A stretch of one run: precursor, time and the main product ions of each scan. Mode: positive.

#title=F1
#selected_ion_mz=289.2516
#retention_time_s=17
#Product m/z	INTENSITY
106.0477	42
112.0888	41
158.1173	67
160.1354	100
183.0078	44
188.1450	45
196.0139	53
202.0043	48
209.0511	41
217.0857	43
221.0770	52
225.0180	40
227.1785	40
229.1007	68

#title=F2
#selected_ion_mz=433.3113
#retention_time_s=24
#Product m/z	INTENSITY
123.0455	21
139.0395	18
192.0029	20
216.9776	19
228.1201	100
229.1226	16
278.1942	17
282.0211	16
326.0443	17
333.0093	14
345.0978	17
361.0757	15
386.1368	15
391.0957	14

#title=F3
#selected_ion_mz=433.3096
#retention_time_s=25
#Product m/z	INTENSITY
87.9943	10
134.0745	11
207.2424	12
211.9965	9
227.8751	12
228.0403	9
228.1196	100
229.1201	30
286.1365	10
298.1431	10
306.0501	10
342.0506	11
357.0893	12
416.0231	11

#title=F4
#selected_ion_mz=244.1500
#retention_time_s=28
#Product m/z	INTENSITY
82.9719	88
109.0672	80
135.0812	81
136.8238	66
141.0176	66
141.1050	86
154.0727	92
156.0751	63
187.1051	68
210.1202	86
225.1526	95
228.1306	61
242.0431	61
242.2828	100

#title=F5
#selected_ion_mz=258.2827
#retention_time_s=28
#Product m/z	INTENSITY
115.0815	68
128.9852	68
153.0887	76
154.9335	37
165.9604	68
173.0096	87
199.0990	21
201.0751	52
214.0967	100
237.0319	48
239.1415	71
243.1311	44
255.0308	63
256.2558	60

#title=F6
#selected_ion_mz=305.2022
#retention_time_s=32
#Product m/z	INTENSITY
78.0319	87
132.1163	100
192.8670	73
194.0101	48
199.0204	84
199.0962	66
211.9561	62
246.8941	62
248.1371	70
259.0670	80
274.1890	80
285.0068	70
285.2748	58
303.0567	64

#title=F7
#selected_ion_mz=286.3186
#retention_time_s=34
#Product m/z	INTENSITY
149.1354	38
198.9978	48
207.0964	39
219.0107	41
223.2128	38
226.0194	48
228.1234	100
246.9878	53
255.1070	44
257.2506	45
263.1186	56
272.1545	54
272.1814	44
284.1683	39

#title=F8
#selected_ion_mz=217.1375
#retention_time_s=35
#Product m/z	INTENSITY
101.0602	34
171.0388	78
177.9496	86
179.9489	63
183.1035	86
189.8056	100
199.0847	17
201.9902	61
215.1373	88

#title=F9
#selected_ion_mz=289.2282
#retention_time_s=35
#Product m/z	INTENSITY
107.1078	34
139.0393	43
145.0659	34
147.0791	44
159.0927	39
209.1605	29
214.0703	27
228.0252	35
228.1207	100
272.0869	29
272.1592	37
273.1746	35
273.2152	40
287.0021	41

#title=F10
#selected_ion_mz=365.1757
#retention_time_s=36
#Product m/z	INTENSITY
189.1207	61
228.1152	59
249.0999	50
254.1348	89
274.1488	59
302.0106	88
305.2425	57
305.8409	45
316.3427	9
347.9607	48
363.1312	100
363.1729	62
363.2526	62

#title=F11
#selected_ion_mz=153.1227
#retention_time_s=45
#Product m/z	INTENSITY
110.0711	100
111.0210	63
111.0797	42
112.0403	5
115.9433	37
119.0148	48
128.0209	59
135.0046	41
135.0948	56
151.0735	23

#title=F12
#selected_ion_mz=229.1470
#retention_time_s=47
#Product m/z	INTENSITY
88.9265	33
118.0870	87
127.1138	34
128.1142	38
128.9515	35
148.1019	31
169.0821	31
183.0564	36
183.1092	100
199.0119	34
203.0241	34
204.9711	34
211.0732	31
211.1108	31

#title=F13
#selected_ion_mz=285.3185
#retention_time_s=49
#Product m/z	INTENSITY
88.8852	45
107.0864	46
131.1026	42
149.0261	36
149.1330	43
157.0762	48
169.9709	36
187.1720	38
193.9989	100
195.9608	45
228.9640	38
238.0165	41
245.9943	38
270.1049	38

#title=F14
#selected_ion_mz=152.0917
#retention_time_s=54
#Product m/z	INTENSITY
107.0871	20
112.9817	49
119.0169	100
135.1040	52

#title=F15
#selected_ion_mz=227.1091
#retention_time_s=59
#Product m/z	INTENSITY
101.9303	47
114.0908	46
118.0896	46
123.0784	34
141.9595	41
156.9912	34
160.8117	43
169.0457	47
182.9593	39
183.1127	72
195.1729	51
209.1144	44
211.1137	35
225.1125	100

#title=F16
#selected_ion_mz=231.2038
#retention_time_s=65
#Product m/z	INTENSITY
110.9708	29
113.9655	30
118.0869	36
128.9474	39
144.9581	29
152.9950	39
153.0885	28
160.9860	32
169.1234	36
183.1100	69
189.9455	30
190.9700	32
229.1174	100
229.1477	61

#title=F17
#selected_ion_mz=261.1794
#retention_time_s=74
#Product m/z	INTENSITY
132.0407	58
132.1043	100
154.1270	37
168.1570	35
170.1110	39
176.0699	36
198.1104	59
209.0340	41
226.1959	44
227.1727	39
243.1341	33
244.1145	58
244.9777	33
257.0687	36

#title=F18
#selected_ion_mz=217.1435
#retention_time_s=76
#Product m/z	INTENSITY
127.9544	82
128.9829	90
159.9802	82
160.0758	76
172.9677	92
174.9868	100
181.1175	70
198.9810	88
199.8634	58
209.1722	94
215.0879	72

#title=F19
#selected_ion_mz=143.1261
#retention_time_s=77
#Product m/z	INTENSITY
104.0062	75
107.0831	58
114.0909	57
125.0948	100
127.0756	75
127.9588	37
139.9866	72

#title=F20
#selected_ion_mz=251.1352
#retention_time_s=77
#Product m/z	INTENSITY
82.1058	10
99.9867	48
131.0090	82
207.9850	68
211.9964	100
215.1228	34
217.1210	53
231.0675	56
232.0669	65
249.1410	71

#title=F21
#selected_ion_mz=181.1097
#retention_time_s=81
#Product m/z	INTENSITY
97.9694	61
111.0757	55
113.9613	49
123.0808	67
134.0193	45
141.9566	92
153.8826	78
155.0694	100
161.0968	55
165.0950	73
179.0585	67

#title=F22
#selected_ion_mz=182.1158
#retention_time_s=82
#Product m/z	INTENSITY
135.1575	70
138.0205	62
139.0394	78
139.9608	63
141.9589	83
155.0656	87
163.0734	100

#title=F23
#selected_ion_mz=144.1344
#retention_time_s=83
#Product m/z	INTENSITY
86.0286	52
105.8881	46
106.0233	49
107.0853	81
121.9948	49
125.0983	100
127.0377	46
137.0474	60

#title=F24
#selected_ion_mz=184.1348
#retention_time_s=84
#Product m/z	INTENSITY
97.9675	64
98.9608	60
123.0765	78
124.0787	71
138.0698	98
141.9599	83
146.9950	78
167.1034	38
175.0234	100
182.0833	66

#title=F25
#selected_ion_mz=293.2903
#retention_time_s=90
#Product m/z	INTENSITY
139.0385	26
140.0413	20
143.0172	17
145.0329	28
153.0497	22
160.1331	100
165.0494	20
182.0137	19
182.0821	21
211.2126	24
221.9160	17
234.0820	27
236.2764	20
277.2298	26

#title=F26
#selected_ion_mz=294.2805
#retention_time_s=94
#Product m/z	INTENSITY
97.8573	37
123.0434	26
129.0510	31
132.0295	29
136.0708	28
136.9358	28
156.1773	30
160.1322	100
165.0569	37
167.9148	33
177.1413	34
237.1855	30
252.1473	36
291.6978	27

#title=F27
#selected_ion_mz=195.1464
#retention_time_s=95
#Product m/z	INTENSITY
107.0681	66
109.0695	64
119.9397	60
135.0166	100
149.0114	73
152.9609	69
152.9880	63
154.0359	67
164.0383	81
173.0413	63
174.0664	76
176.0306	60
179.9467	66
193.1603	73

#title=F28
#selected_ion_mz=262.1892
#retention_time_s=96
#Product m/z	INTENSITY
131.0048	92
134.1048	69
144.9944	52
153.8730	100
177.0063	67
191.1437	71
203.0699	69
207.0052	57
238.0199	87
239.0342	54
242.9701	87
245.1277	59
256.1002	20

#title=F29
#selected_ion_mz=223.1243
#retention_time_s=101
#Product m/z	INTENSITY
137.1384	99
141.9528	59
142.9623	71
144.9585	54
179.1520	63
202.9932	62
205.0256	51
206.1213	55
207.0677	49
221.0805	100

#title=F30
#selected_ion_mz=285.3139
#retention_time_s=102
#Product m/z	INTENSITY
113.9742	74
127.1432	91
141.1241	89
143.0384	79
151.0715	68
184.1596	94
193.1547	77
195.0928	74
212.0027	91
215.0532	100
251.2001	94
265.2506	89
283.1484	70
283.1562	77

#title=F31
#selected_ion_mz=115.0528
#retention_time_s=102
#Product m/z	INTENSITY
96.0799	64
98.9608	100
99.0598	85
110.9773	58

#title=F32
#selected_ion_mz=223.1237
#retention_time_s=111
#Product m/z	INTENSITY
130.9978	83
143.9633	100
149.0966	87
165.0209	92
167.8243	90
174.0793	100
179.0559	69
179.1172	96
180.9302	92
182.9623	96
184.9786	85
197.1271	73
207.0498	81
212.7913	77

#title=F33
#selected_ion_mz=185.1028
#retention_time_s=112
#Product m/z	INTENSITY
89.9333	25
97.9701	58
99.0756	29
109.0766	26
114.9578	30
123.0433	27
125.0759	26
125.9900	44
130.0452	35
141.9575	100
159.9651	26
165.0858	61
166.0951	28
183.0999	60

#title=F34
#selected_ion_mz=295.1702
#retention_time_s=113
#Product m/z	INTENSITY
103.0566	26
111.0799	30
119.0693	32
132.0979	31
143.1264	29
160.1344	100
161.1402	35
166.0797	32
201.1034	26
219.0020	32
250.8530	28
257.2348	30
278.1045	28
293.2427	29

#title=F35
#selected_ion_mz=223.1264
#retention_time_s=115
#Product m/z	INTENSITY
118.1568	39
141.9584	100
141.9763	41
160.0733	42
177.0086	46
179.0585	38
181.0479	53
183.9541	40
189.0416	51
200.9622	38
201.9820	53
207.0964	39
211.1166	45
221.0446	40

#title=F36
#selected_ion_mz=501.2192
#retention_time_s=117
#Product m/z	INTENSITY
182.1179	93
183.1345	91
205.8867	94
247.2381	81
303.1223	72
329.0299	74
383.0184	61
385.0581	70
400.9447	61
407.0367	54
407.5025	100
443.1023	80
444.9307	59
453.8618	67

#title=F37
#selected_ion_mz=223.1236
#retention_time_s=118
#Product m/z	INTENSITY
116.9702	57
147.0505	65
163.0966	64
180.0775	74
181.1205	44
181.9249	49
182.9167	64
195.0123	43
198.2101	38
201.0415	65
204.0352	76
206.2013	29
207.0910	19
221.0805	100

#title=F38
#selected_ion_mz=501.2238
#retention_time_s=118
#Product m/z	INTENSITY
163.0711	88
183.1052	90
185.0844	73
211.0418	100
229.9410	94
249.8079	71
289.1883	71
298.1334	92
299.1479	69
323.2263	65
350.9604	59
439.0447	61
443.3083	86
498.0623	96

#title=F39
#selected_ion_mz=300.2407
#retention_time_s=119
#Product m/z	INTENSITY
105.8902	79
137.0592	67
159.1358	81
211.0360	74
223.1329	56
242.1394	96
252.0683	77
257.2415	77
259.2499	70
273.1227	100
283.1924	65
284.0202	26
285.2809	65

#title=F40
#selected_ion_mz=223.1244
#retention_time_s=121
#Product m/z	INTENSITY
141.9601	100
142.9575	67
143.9538	64
145.0758	61
154.0877	58
159.0654	73
177.0564	94
179.0267	94
183.9570	69
186.9136	77
187.0442	75
191.1711	66
208.0858	64
221.0448	77

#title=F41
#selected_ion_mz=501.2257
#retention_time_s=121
#Product m/z	INTENSITY
130.0657	67
135.0396	67
137.0568	87
160.9888	85
197.0657	100
202.9449	78
268.9942	67
280.8761	89
297.1306	67
380.0877	67
391.1471	61
484.6955	61
496.4156	74
499.3152	67

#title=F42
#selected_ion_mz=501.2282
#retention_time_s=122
#Product m/z	INTENSITY
111.0800	59
179.0721	69
195.0594	62
205.8698	67
223.1208	90
253.9832	59
320.1350	56
321.2469	59
389.1855	72
427.9730	100
453.0697	72
461.0171	52
469.1241	69
486.6515	80

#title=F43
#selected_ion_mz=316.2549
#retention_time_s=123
#Product m/z	INTENSITY
97.9990	88
139.0466	55
161.0948	65
173.1197	72
186.1797	63
212.0518	90
213.0382	85
216.1248	100
218.8725	48
235.0966	62
251.0927	43
275.0070	30
283.0955	68
291.7625	45

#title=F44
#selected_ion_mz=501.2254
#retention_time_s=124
#Product m/z	INTENSITY
135.0534	91
191.0333	53
223.0939	76
226.9568	79
250.9632	53
255.0815	57
282.1379	57
291.0861	57
303.0703	66
375.0294	59
397.1521	78
469.2314	54
485.2340	100
489.4296	56

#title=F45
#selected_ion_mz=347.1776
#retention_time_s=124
#Product m/z	INTENSITY
108.9363	11
123.0101	11
125.0669	16
127.0645	13
139.0394	13
153.0517	20
154.0608	28
163.0302	11
185.0815	100
259.0605	18
283.0512	13
310.1792	14
345.0495	16
345.1467	33

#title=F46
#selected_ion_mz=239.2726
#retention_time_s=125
#Product m/z	INTENSITY
83.1187	70
138.9643	86
151.0909	71
178.9653	61
179.0585	68
181.0693	100
183.1015	84
193.0465	38
195.1286	52
237.1421	20

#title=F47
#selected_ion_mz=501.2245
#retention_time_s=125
#Product m/z	INTENSITY
143.0550	75
151.0788	84
179.0719	89
212.0865	79
279.1211	84
303.0637	91
319.1886	79
320.1136	80
381.2603	98
394.0768	96
442.2987	93
456.1544	88
497.5867	100
497.6755	89

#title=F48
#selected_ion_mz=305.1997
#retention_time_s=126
#Product m/z	INTENSITY
89.0861	20
94.0406	21
122.0320	38
137.0582	100
138.0592	17
158.1030	20
181.0663	18
211.0965	15
242.1361	20
242.1733	21
276.1930	18
281.0528	20
288.0521	20
305.1981	17

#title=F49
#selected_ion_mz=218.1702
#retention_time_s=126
#Product m/z	INTENSITY
121.0690	67
140.0763	70
164.0407	60
174.9837	45
175.0864	68
176.9796	47
181.1257	53
183.1067	100
184.1028	55
191.1903	21
192.9969	66
200.0325	51
208.0513	74

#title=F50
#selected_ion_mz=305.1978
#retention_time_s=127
#Product m/z	INTENSITY
111.0423	61
121.0581	51
122.0399	57
137.0622	100
147.9181	43
158.9977	46
185.0789	59
187.0878	60
192.9777	55
208.9998	52
242.0495	64
246.0039	45
268.0844	78
300.9542	48

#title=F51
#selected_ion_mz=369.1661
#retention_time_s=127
#Product m/z	INTENSITY
137.0638	89
153.0962	50
168.0875	100
185.0789	79
200.2353	84
218.1783	79
223.0496	59
278.0550	66
292.9808	41
323.2334	89
338.9847	63
347.1047	70
351.1169	73
367.2060	37

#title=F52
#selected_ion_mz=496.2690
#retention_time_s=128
#Product m/z	INTENSITY
125.0604	20
185.0793	100
197.0826	19
227.0912	43
229.1028	20
236.0619	22
255.2377	22
267.1241	19
268.0812	20
281.0970	48
299.1031	20
317.1241	20
319.1319	19
377.1372	23

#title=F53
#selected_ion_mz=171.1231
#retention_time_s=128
#Product m/z	INTENSITY
91.9985	39
111.0025	56
131.0002	34
141.0556	52
144.1091	49
147.0746	76
151.0397	61
169.0508	100

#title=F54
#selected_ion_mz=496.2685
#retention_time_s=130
#Product m/z	INTENSITY
127.0378	42
154.0557	40
170.0568	40
185.0829	100
186.0854	51
197.0826	42
228.0962	42
266.1038	34
266.9615	35
281.0963	35
318.1160	34
348.1513	37
381.1674	35
435.0905	49

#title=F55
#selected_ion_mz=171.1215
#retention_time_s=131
#Product m/z	INTENSITY
109.0300	46
113.0605	30
114.0508	40
118.0554	37
119.9288	38
123.0457	51
126.0674	45
127.0760	38
134.0219	41
135.0768	39
141.0550	100
154.1199	46
155.0974	38
169.0483	85

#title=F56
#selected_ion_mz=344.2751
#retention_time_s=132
#Product m/z	INTENSITY
101.1385	33
133.0871	31
137.0592	28
139.0397	48
153.0708	30
159.0781	30
165.0577	30
179.0802	29
185.0802	100
239.2374	29
288.9854	28
327.1987	40
328.2027	64
342.1544	28

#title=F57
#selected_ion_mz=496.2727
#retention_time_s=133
#Product m/z	INTENSITY
98.9767	37
153.0552	54
185.0804	100
186.0912	36
207.0625	32
210.0887	41
221.0688	40
223.0943	36
227.0952	34
251.1214	33
281.1020	53
283.1557	36
299.1136	47
317.1185	37

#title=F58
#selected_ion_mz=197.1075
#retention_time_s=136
#Product m/z	INTENSITY
116.9787	78
122.0761	78
122.1310	13
124.0497	73
125.0647	100
138.0627	62
149.0528	67
151.0453	85
155.0232	49
195.0703	80
197.1102	55

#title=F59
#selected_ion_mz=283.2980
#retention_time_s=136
#Product m/z	INTENSITY
139.1122	56
156.1398	51
199.0877	51
214.0443	71
223.0930	62
238.0533	66
241.0132	48
242.1608	48
243.2242	57
246.8409	55
250.1600	55
252.0805	61
281.0982	100
281.1311	52

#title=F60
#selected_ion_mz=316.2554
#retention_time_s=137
#Product m/z	INTENSITY
102.0931	46
133.0856	35
152.0465	37
167.0287	34
167.0698	50
185.0775	57
194.0600	56
195.0613	34
197.0776	100
221.0714	36
235.0813	33
264.0945	63
269.0920	35
281.0999	86

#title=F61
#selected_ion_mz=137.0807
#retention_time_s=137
#Product m/z	INTENSITY
106.8198	71
106.8774	35
120.0442	100

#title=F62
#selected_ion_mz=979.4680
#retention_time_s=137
#Product m/z	INTENSITY
124.9913	22
280.0894	17
378.0882	22
432.1412	23
446.9398	22
500.8816	18
501.0642	19
501.1535	100
502.1541	57
503.1580	22
533.1643	17
778.1838	22
816.1422	19
934.2114	19

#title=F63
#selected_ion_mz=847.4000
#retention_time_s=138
#Product m/z	INTENSITY
318.0802	23
361.0341	39
433.0477	26
500.8548	27
501.1527	100
502.1577	43
517.2567	24
604.1539	26
684.0583	26
684.8341	34
691.1398	25
724.1669	24
754.0961	37
845.3083	32

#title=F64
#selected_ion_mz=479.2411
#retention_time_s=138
#Product m/z	INTENSITY
179.9575	33
184.0167	33
185.0770	67
209.0775	100
210.0824	52
227.0931	51
228.0866	33
251.0903	66
269.1056	33
281.0987	70
282.1029	53
311.1101	43
318.1282	39
477.1331	33

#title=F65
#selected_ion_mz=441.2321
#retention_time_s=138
#Product m/z	INTENSITY
150.0754	82
153.0324	78
158.0608	76
226.1516	76
237.2378	80
240.0909	69
264.0078	78
294.1132	100
324.1253	85
325.1723	89
367.1028	71
367.2515	80
383.2765	80
409.0839	73

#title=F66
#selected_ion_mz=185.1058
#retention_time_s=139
#Product m/z	INTENSITY
77.9846	90
85.0239	87
95.0819	92
113.0605	100
119.0869	73
123.0855	71
124.0300	85
129.1076	77
141.0912	96
143.9588	81
152.9856	79
155.0652	100
167.1062	81
169.0800	94

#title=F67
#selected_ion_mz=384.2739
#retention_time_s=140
#Product m/z	INTENSITY
110.9753	39
225.9331	28
259.0258	37
282.9950	46
323.2014	32
323.2551	34
324.0356	39
327.1993	28
334.0456	30
367.1933	100
368.2082	34
381.1598	30
382.1628	32
382.7466	42

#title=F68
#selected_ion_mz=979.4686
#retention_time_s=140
#Product m/z	INTENSITY
132.1096	9
209.0834	10
333.0498	8
347.1357	12
426.0530	8
435.0052	9
459.0883	9
501.1523	100
502.1620	27
503.1637	14
536.9721	8
575.0330	8
845.6278	9
922.1473	8

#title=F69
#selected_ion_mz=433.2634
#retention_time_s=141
#Product m/z	INTENSITY
169.0098	98
237.0658	100
240.9701	70
247.9742	93
255.1517	82
257.1456	82
280.0761	79
288.0082	75
305.0834	95
338.1167	75
357.0973	97
373.1290	88
374.1208	72
427.4256	90

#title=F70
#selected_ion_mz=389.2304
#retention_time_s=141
#Product m/z	INTENSITY
136.0764	65
149.0942	60
170.0800	59
197.0824	72
201.0893	60
213.1079	100
219.9544	61
225.0841	69
314.2338	55
314.9044	59
315.3637	82
328.6620	60
329.9839	77
373.2321	54

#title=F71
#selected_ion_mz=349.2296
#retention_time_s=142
#Product m/z	INTENSITY
125.0626	27
139.0419	37
153.0584	18
154.0621	25
156.0752	18
185.0802	100
186.0856	27
193.0937	18
205.0967	19
211.0708	18
225.9567	20
257.0988	18
259.0654	22
284.0803	22

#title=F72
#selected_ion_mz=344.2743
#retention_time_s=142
#Product m/z	INTENSITY
132.1049	11
169.1004	10
178.1119	9
183.0889	11
185.0822	41
187.1068	15
197.0908	9
205.0597	10
211.0756	15
214.1182	18
265.1371	10
283.1718	9
327.1994	100
327.6635	10

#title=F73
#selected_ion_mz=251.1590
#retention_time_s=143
#Product m/z	INTENSITY
139.1100	57
139.8221	80
145.9713	53
148.0706	57
151.0201	63
201.0470	100
203.0753	93
204.0834	63
204.1431	67
209.0745	56
217.1096	56
227.0620	80
248.8901	59
249.1100	54

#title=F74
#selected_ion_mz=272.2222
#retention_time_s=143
#Product m/z	INTENSITY
123.1184	69
134.0747	78
163.9999	48
192.0967	100
199.9706	15
210.0714	46
225.9358	29
229.2112	52
237.1240	83
242.0928	72
253.1403	48
257.0850	69

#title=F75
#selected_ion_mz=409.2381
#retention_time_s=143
#Product m/z	INTENSITY
125.0960	84
137.0521	74
188.9160	72
189.0391	69
225.1080	79
233.0597	70
235.2736	82
238.0381	75
279.1743	67
305.1390	77
312.2298	93
317.0908	82
383.1668	93
407.1896	100

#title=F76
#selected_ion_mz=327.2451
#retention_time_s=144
#Product m/z	INTENSITY
95.1012	76
100.1383	95
107.0483	85
121.0953	85
122.9507	96
133.0858	82
138.8637	100
191.1574	80
193.1547	96
211.0996	100
280.1629	80
287.2928	80
325.1609	78
325.2258	82

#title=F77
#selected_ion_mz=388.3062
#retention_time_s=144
#Product m/z	INTENSITY
133.0829	18
149.0166	14
167.0648	12
184.1002	15
245.0466	15
260.1543	13
261.2596	16
281.9880	14
327.2029	14
365.7005	17
371.2263	100
372.2298	36
373.0901	16
373.2362	12

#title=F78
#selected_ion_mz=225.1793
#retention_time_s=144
#Product m/z	INTENSITY
106.0725	54
123.1163	100
140.0458	54
141.9599	55
145.1046	57
145.9305	53
152.9633	70
173.0622	66
183.1388	75
189.1267	71
191.1051	54
207.1538	64
209.0856	78
223.0921	57

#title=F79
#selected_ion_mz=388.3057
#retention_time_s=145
#Product m/z	INTENSITY
133.0830	11
134.0885	11
136.0753	11
175.0970	12
177.1279	13
193.0799	11
208.1432	12
221.1425	14
283.1717	13
311.1020	12
327.2025	13
361.1288	14
371.2271	100
372.2311	29

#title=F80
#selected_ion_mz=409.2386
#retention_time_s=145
#Product m/z	INTENSITY
87.0970	77
163.0812	73
169.0279	68
177.0352	73
177.1067	82
229.1178	58
232.0399	68
261.1372	74
275.0003	73
296.1914	64
299.1408	63
359.2441	71
384.1958	61
392.7190	100

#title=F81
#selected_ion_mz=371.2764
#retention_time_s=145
#Product m/z	INTENSITY
124.9936	41
133.0948	50
147.1156	47
167.0235	53
177.1126	100
202.0274	38
230.2186	38
243.0009	54
291.0287	34
300.0950	35
326.1270	40
327.1989	40
353.2230	43
369.3170	42

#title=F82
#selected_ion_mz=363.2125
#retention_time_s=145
#Product m/z	INTENSITY
103.0527	66
134.1162	74
165.0874	84
185.0003	69
246.1661	71
281.1029	77
303.1204	73
305.0208	73
305.2468	64
308.1534	86
355.9699	100
357.7030	87
360.2199	76
363.2080	70

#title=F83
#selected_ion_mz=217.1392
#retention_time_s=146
#Product m/z	INTENSITY
113.0307	57
125.0959	75
130.9455	88
151.0812	54
163.1091	65
170.9740	60
171.1171	100
174.0373	81
175.1786	62
179.0879	69
180.1121	53
197.0992	76
207.0536	88
215.1316	53

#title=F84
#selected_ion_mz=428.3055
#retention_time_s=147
#Product m/z	INTENSITY
111.0443	20
148.0656	23
177.1145	21
178.0560	16
306.2035	23
332.9039	18
349.1912	16
353.1742	19
383.1509	20
403.2594	17
411.2165	100
412.2275	23
413.2406	22
425.8880	18

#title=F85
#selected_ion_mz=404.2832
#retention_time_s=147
#Product m/z	INTENSITY
97.0321	46
159.0703	50
167.1084	39
189.1238	41
197.0292	50
207.1424	55
227.1098	47
275.1586	42
276.1366	50
288.9951	40
347.1526	40
385.2066	100
402.1930	40
402.2347	58

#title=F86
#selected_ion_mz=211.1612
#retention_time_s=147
#Product m/z	INTENSITY
99.0437	27
125.1092	22
148.1213	19
149.0771	20
153.1130	21
162.9667	18
167.0080	20
169.1236	24
170.9765	20
191.1021	21
195.1732	26
209.0759	100
209.1176	28
209.1578	22

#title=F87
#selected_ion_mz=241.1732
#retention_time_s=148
#Product m/z	INTENSITY
94.0831	55
123.1162	60
132.1025	100
139.0396	58
141.0628	48
160.1289	51
164.9826	58
194.0490	71
195.0650	53
197.1360	71
198.9588	48
207.0652	54
239.0793	66
239.0961	55

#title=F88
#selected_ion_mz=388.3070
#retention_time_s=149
#Product m/z	INTENSITY
107.0874	18
131.0799	19
177.1102	20
189.1288	36
207.1346	62
209.1495	20
221.1436	19
225.1421	19
226.1544	19
315.0495	18
321.1223	18
371.2264	100
372.2327	35
373.2328	31

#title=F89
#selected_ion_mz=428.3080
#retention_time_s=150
#Product m/z	INTENSITY
111.0486	13
114.8470	10
141.0981	10
154.1075	13
264.9849	12
279.0215	11
297.0725	12
309.0591	9
346.1785	11
374.0055	10
392.1515	12
411.2221	100
412.2280	27
413.2173	12

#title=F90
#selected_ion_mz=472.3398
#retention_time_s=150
#Product m/z	INTENSITY
131.0025	25
167.0314	19
186.0495	19
197.2139	18
210.0830	20
217.1055	34
217.9168	23
261.1243	18
283.1442	24
361.7267	19
440.1211	19
455.2444	100
456.2561	52
470.3925	19

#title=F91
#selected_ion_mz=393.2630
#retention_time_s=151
#Product m/z	INTENSITY
149.0227	63
150.9663	51
155.9485	53
156.1026	52
182.0563	52
197.1272	50
209.0745	100
228.1458	52
297.0106	51
321.1150	49
338.7025	49
339.1898	53
356.6687	54
386.1840	49

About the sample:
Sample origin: Homo sapiens
Acquired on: maXis
Method: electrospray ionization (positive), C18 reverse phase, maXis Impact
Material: skin swab
Clinical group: healthy
Extract: ethanol-water (1:1)
Dataset: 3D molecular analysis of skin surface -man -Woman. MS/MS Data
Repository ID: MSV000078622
